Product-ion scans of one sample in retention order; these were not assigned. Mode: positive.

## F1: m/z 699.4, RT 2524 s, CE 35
strong (>30%): 537.3
medium (5-30%): 538.3
weak (<5%): 365.1

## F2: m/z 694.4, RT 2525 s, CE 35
strong (>30%): 353.3 497.3 659.3 676.6
medium (5-30%): 261.2 335.5 352.7 444.9 454.3 469.2 482.1 491.5 514.6 541.1 568.1 661.5 662.4 677.4

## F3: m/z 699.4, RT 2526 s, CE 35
strong (>30%): 537.3
medium (5-30%): 538.3
weak (<5%): 365.2

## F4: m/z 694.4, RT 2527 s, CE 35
strong (>30%): 353.3 497.3 514.9 659.2 676.8
medium (5-30%): 261.3 335.3 352.7 454.2 465.4 469.3 481.2 482.4 496.7 512.5 514.0 662.0 694.3

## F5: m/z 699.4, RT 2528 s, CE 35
strong (>30%): 537.3
medium (5-30%): 538.3
weak (<5%): 365.2

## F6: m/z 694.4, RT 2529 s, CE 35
strong (>30%): 353.3 497.2 659.3
medium (5-30%): 243.4 261.2 335.4 384.2 413.2 414.6 453.3 467.1 482.3 514.5 515.2 532.4 608.9 676.3 677.1

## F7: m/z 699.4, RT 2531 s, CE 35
strong (>30%): 537.3
medium (5-30%): 538.4
weak (<5%): 365.2

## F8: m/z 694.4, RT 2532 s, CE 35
strong (>30%): 353.3 497.3 514.6 659.2
medium (5-30%): 261.4 317.4 335.4 399.3 405.3 453.4 513.4 515.4 609.3 614.9 642.0 662.3 676.8
weak (<5%): 675.8

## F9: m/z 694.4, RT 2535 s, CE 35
strong (>30%): 353.4 497.3 514.7 609.3 659.2 662.2 676.6
medium (5-30%): 243.0 261.2 335.2 352.8 413.2 496.5 558.2 626.1 648.0 662.9 680.6

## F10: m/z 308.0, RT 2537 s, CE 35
strong (>30%): 244.1 265.9 280.0
medium (5-30%): 175.1 202.0 208.1 209.1 245.1

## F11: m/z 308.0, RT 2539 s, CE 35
strong (>30%): 244.1 266.0 280.0
medium (5-30%): 175.0 202.0 208.1 209.1 245.1

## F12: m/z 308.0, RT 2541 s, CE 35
strong (>30%): 244.0 266.0 280.1
medium (5-30%): 175.0 202.0 208.1 209.1 245.1

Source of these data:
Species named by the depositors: Jatropha curcas
Acquired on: LTQ-FT (Thermo Fisher Scientific)
Sample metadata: isolate: KDRI2022_MSR1_SSP003; organism: Jatropha curcas; tissue: leaf
Dataset: Jatropha curcas leaf metabolite analysis
